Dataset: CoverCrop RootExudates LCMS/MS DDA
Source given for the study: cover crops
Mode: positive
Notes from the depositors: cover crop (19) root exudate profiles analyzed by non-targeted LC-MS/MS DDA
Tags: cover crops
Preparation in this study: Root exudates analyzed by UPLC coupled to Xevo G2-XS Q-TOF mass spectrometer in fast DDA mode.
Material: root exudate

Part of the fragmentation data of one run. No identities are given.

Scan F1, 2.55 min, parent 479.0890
214.1454  7; 215.0634  7; 226.1343  23; 244.1560  35; 244.1652  26;
251.0515  100; 262.1621  10; 415.1632  19; 462.1963  12; 462.2100  8

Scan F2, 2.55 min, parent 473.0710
86.1068  8; 154.1653  8; 267.0171  17; 267.0249  7; 279.0298  7;
284.1148  8; 290.9923  6; 327.1220  100; 359.3174  6; 441.0675  19

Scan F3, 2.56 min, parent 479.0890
169.0747  11; 219.0329  11; 221.0910  21; 226.1356  15; 244.1539  65;
251.0470  100; 251.0700  15; 252.0544  18; 262.1710  13; 462.2093  10

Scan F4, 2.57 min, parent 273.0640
81.0726  38; 110.9755  34; 117.0703  70; 135.0790  65; 143.0291  32;
144.9813  35; 163.0775  44; 173.9061  31; 215.0557  100; 256.0962  32

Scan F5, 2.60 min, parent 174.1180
91.0509  19; 98.0964  61; 102.0319  37; 103.9992  22; 129.0418  31;
130.0255  72; 130.0345  100; 130.0717  19; 131.0318  17; 164.9527  20

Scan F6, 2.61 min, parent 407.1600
127.9605  22; 128.0797  29; 160.0764  33; 165.0565  32; 228.1615  100;
228.1721  26; 250.1286  28; 252.9994  34; 364.1377  26; 391.1482  45

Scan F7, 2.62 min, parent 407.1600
142.0643  40; 151.0488  42; 160.0853  100; 173.0651  41; 228.1594  75;
232.1088  34; 260.0244  35; 303.1758  39; 305.0632  37; 407.1633  79

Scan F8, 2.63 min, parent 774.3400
232.1581  9; 443.0810  7; 496.2372  10; 497.1824  7; 497.2419  15;
498.2604  8; 502.1431  16; 634.0831  7; 635.1531  6; 774.3424  100

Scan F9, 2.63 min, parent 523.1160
215.0373  12; 219.0253  11; 228.1559  13; 251.0536  41; 251.0667  16;
273.0811  16; 273.0909  19; 295.0733  100; 317.0044  18; 506.2072  14

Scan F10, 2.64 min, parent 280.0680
106.0645  13; 131.0904  13; 135.0842  13; 177.0616  17; 177.0697  15;
179.0963  22; 201.0499  27; 202.0501  100; 203.0495  14; 263.1842  16

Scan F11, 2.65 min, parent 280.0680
72.0458  12; 118.0848  13; 147.0672  10; 160.0476  12; 180.1064  23;
201.0444  57; 201.0607  11; 202.0538  100; 203.0526  11; 263.1474  12

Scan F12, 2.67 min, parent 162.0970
106.0659  27; 116.0509  39; 116.0609  34; 117.0633  36; 118.0688  29;
121.0901  31; 128.0478  34; 129.0561  18; 144.0445  21; 146.1005  100

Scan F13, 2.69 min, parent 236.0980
101.0697  17; 108.0831  26; 109.0613  18; 136.0366  100; 136.0452  76;
146.0673  21; 176.1095  21; 195.0651  22; 218.1555  22; 222.1267  42

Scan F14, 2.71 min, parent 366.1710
133.0386  50; 143.0867  100; 159.0342  69; 189.1378  54; 229.0249  70;
264.1241  76; 285.1671  76; 293.2187  78; 348.1817  95; 353.1246  51

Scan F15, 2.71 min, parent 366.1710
101.0242  94; 101.0572  79; 124.0450  74; 175.1023  68; 216.0681  64;
281.1444  72; 304.1349  92; 308.1142  74; 349.1389  100; 366.1707  70

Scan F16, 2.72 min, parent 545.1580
129.1028  13; 213.0916  11; 282.1257  10; 294.9625  12; 295.0721  100;
295.0843  87; 296.0886  17; 297.1516  10; 377.0816  10; 469.1233  10

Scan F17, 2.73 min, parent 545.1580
112.1189  11; 273.0926  21; 295.0609  20; 295.0791  100; 296.0905  12;
321.1784  20; 336.1762  11; 425.1104  15; 452.1899  10; 482.2871  11

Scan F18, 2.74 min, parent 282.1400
108.0929  18; 136.0748  22; 148.0882  17; 150.0275  18; 164.1532  17;
172.0392  100; 172.0480  24; 177.0771  17; 181.0986  18; 204.1449  32

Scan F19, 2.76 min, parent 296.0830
121.0237  3; 144.0427  5; 145.0525  14; 146.0600  6; 174.0555  100;
175.0623  70; 176.0701  8; 188.0698  4; 204.0675  7; 206.0794  4

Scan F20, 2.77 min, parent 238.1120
108.0778  3; 108.0840  5; 122.0612  14; 136.0748  49; 137.0832  100;
138.0914  3

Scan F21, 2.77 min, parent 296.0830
144.0460  7; 145.0521  13; 146.0601  6; 174.0558  100; 175.0625  65;
176.0713  5; 202.0992  5; 204.0649  6; 230.0812  6

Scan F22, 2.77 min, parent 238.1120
100.0833  3; 108.0817  8; 122.0619  17; 136.0760  62; 137.0832  100;
138.0879  9; 139.0601  6; 147.0809  4; 166.1294  6; 180.1140  5

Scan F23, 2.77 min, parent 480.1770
85.0305  19; 203.0516  18; 226.1493  34; 244.1607  100; 262.1626  21;
274.0817  29; 290.9247  17; 315.0729  19; 333.1563  18; 462.1952  27

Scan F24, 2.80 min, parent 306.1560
99.0441  83; 99.0518  17; 100.0441  18; 100.0509  15; 147.0399  17;
157.0884  42; 174.0547  100; 174.0664  47; 188.0782  16; 224.0936  17

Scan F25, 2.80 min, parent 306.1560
99.0438  64; 131.0814  16; 149.0205  14; 157.0877  95; 170.1312  14;
172.0764  19; 174.0565  100; 174.1454  11; 224.0943  26; 245.0921  11

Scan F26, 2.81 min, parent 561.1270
253.0005  100; 253.0137  22; 253.9995  17; 254.0148  12; 311.0428  84;
387.0958  15; 409.0404  29; 485.0919  68; 485.1187  19; 561.1345  15

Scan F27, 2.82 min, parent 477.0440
150.9785  14; 157.0594  6; 174.1561  6; 252.9917  23; 253.0024  100;
254.0018  8; 256.9702  7; 311.0410  5; 355.6726  14; 449.1718  10

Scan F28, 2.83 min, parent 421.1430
175.9604  60; 193.9689  100; 255.0333  52; 257.1222  65; 288.0598  52;
362.1346  66; 363.1798  54; 375.0378  51; 379.1413  39; 382.2748  38

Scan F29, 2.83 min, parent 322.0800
101.0198  29; 145.0214  56; 147.0275  32; 158.0609  20; 176.0753  40;
189.0460  87; 222.0779  23; 233.0710  100; 240.0957  41; 277.0915  40

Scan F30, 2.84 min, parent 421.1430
165.9753  31; 167.0123  32; 193.9721  100; 203.9738  51; 228.0949  46;
228.1584  28; 347.1687  35; 363.1608  50; 392.2142  31; 404.2224  46

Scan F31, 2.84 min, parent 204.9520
79.9903  21; 92.0279  20; 104.0527  11; 106.0622  14; 124.0745  26;
146.1028  21; 148.1156  18; 159.0549  100; 162.1407  17; 191.0909  17

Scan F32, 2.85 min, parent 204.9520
79.9948  29; 93.9902  40; 102.0429  19; 117.0193  24; 144.0748  19;
145.0872  24; 146.0936  38; 146.1018  31; 159.0562  100; 160.1204  23

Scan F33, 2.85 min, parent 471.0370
114.9893  16; 130.9754  25; 158.0023  23; 184.9909  42; 198.0524  14;
203.0017  100; 243.1713  16; 277.1350  16; 322.6749  13; 436.1519  16

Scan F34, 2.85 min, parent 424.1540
84.0511  56; 130.0400  56; 157.9748  78; 174.0300  62; 185.0468  96;
186.0288  60; 231.0285  59; 300.1227  52; 381.0913  100; 407.1166  79

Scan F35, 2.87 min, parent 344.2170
114.0934  100; 138.0604  53; 147.0438  60; 158.0032  49; 176.9644  60;
213.1671  91; 217.9647  38; 231.1737  42; 244.0814  58; 302.1555  45

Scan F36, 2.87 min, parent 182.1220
91.0602  15; 97.9696  100; 100.9359  33; 119.0194  18; 123.0729  17;
128.0510  13; 137.0559  13; 147.0108  29; 151.1305  15; 165.0766  13

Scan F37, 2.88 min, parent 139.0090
65.0389  55; 93.0342  62; 94.0309  5; 94.0371  14; 121.0280  100;
122.0353  7

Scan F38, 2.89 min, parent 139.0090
65.0386  52; 66.0455  5; 80.9732  3; 93.0331  59; 93.0442  8;
94.0382  5; 121.0291  100; 122.0318  7

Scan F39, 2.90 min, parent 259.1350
114.0922  33; 132.9736  100; 133.9777  6; 148.9679  11; 148.9802  6;
154.1597  5; 174.0039  8; 176.9646  10; 176.9747  9; 178.9653  8

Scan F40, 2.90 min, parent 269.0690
93.0741  19; 102.0233  16; 110.0738  14; 117.0009  16; 121.0255  16;
124.0762  13; 139.0150  22; 145.0142  22; 146.0139  13; 149.0231  100

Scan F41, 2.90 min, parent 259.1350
100.0783  5; 114.0882  8; 114.0937  23; 132.9739  100; 148.9676  17;
173.9993  6; 176.9632  14; 178.9632  13; 184.0675  5; 213.0665  11

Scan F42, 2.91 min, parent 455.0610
110.9760  12; 128.9870  13; 154.9629  12; 154.9710  10; 173.0491  15;
187.0291  34; 213.0083  100; 214.0134  7; 231.0193  45; 289.0632  48

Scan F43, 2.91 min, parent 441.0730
119.0272  100; 119.0349  66; 145.0507  22; 175.0223  48; 177.0646  57;
177.0739  62; 180.0371  21; 265.1324  18; 275.0735  86; 293.9908  18

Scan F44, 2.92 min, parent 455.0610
110.9761  6; 115.0097  7; 128.9852  7; 154.9659  17; 173.0490  9;
187.0292  36; 213.0075  100; 214.0082  6; 231.0175  38; 289.0600  38

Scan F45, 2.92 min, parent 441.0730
119.0235  42; 119.0313  84; 145.0445  20; 145.0534  18; 175.0197  27;
177.0709  100; 217.0309  33; 275.0771  37; 304.2560  16; 405.0413  23

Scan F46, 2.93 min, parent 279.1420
72.0453  20; 121.0864  3; 121.0932  3; 134.0977  41; 146.0645  27;
173.0445  4; 179.0965  5; 201.0475  100; 202.0515  17; 262.1487  4

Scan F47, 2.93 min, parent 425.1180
98.0977  66; 112.1128  100; 160.9921  58; 184.0721  54; 214.1145  57;
229.0740  55; 244.0184  55; 390.1685  95; 407.2137  87; 408.1860  58

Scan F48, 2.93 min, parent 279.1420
72.0435  13; 121.0857  5; 121.0930  6; 134.0948  26; 134.1029  14;
146.0634  23; 179.0955  7; 201.0465  100; 202.0517  12

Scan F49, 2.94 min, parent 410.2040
112.1199  38; 133.1045  36; 162.0399  40; 203.0428  35; 204.9834  57;
208.1467  36; 219.0210  36; 237.0380  100; 309.1351  55; 392.1625  39

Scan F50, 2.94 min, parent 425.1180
84.9605  55; 133.0436  100; 216.1253  64; 218.0835  83; 262.1490  56;
308.0915  61; 309.0620  80; 323.2507  55; 393.0948  92; 408.1599  73

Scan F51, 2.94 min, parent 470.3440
114.0957  35; 162.0350  100; 162.0486  52; 166.0727  28; 171.0510  40;
227.0228  26; 228.1651  42; 244.1987  33; 327.0269  62; 353.2443  30

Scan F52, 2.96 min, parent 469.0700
162.0368  100; 165.1169  28; 221.0414  40; 225.1071  36; 227.0549  33;
257.0826  41; 355.0743  34; 374.0537  31; 383.1049  45; 452.3569  81

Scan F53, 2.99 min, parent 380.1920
110.1045  49; 150.0611  71; 174.1469  100; 188.0384  54; 202.1143  43;
224.0873  47; 237.0995  44; 246.0882  47; 307.1373  51; 344.6543  84

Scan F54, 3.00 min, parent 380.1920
81.0008  52; 137.0882  70; 153.0533  100; 174.1469  74; 202.0638  59;
223.0967  57; 251.0989  52; 293.1057  80; 319.1596  80; 362.1978  54

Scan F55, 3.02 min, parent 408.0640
177.0649  25; 188.0332  51; 215.0786  26; 229.0671  43; 241.0625  34;
271.0945  30; 274.0690  95; 287.0688  39; 332.0728  100; 333.0812  34

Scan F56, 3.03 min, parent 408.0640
177.0656  72; 188.0326  84; 215.0826  88; 241.0652  69; 243.0785  42;
264.0482  36; 274.0655  100; 287.0675  56; 332.0748  74; 390.1727  54

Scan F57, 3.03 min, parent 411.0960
146.0731  82; 219.0226  100; 236.9893  40; 237.0296  96; 265.0963  54;
296.1945  66; 307.0690  40; 309.0552  75; 370.0911  41; 411.0968  95

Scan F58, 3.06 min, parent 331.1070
138.0917  54; 139.0423  57; 144.0474  49; 144.0674  40; 156.1467  100;
211.1333  56; 216.1373  37; 249.8898  44; 269.1724  69; 314.1751  47

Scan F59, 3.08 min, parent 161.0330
91.0526  96; 101.0372  69; 104.0504  58; 106.0673  59; 117.0573  62;
118.0636  95; 119.0343  90; 128.0482  100; 128.0574  69; 130.0652  64

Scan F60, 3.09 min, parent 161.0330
91.0537  44; 101.0357  24; 101.0441  20; 104.0468  17; 117.0577  46;
118.0646  51; 118.0740  16; 119.0386  68; 128.0508  100; 130.0685  19
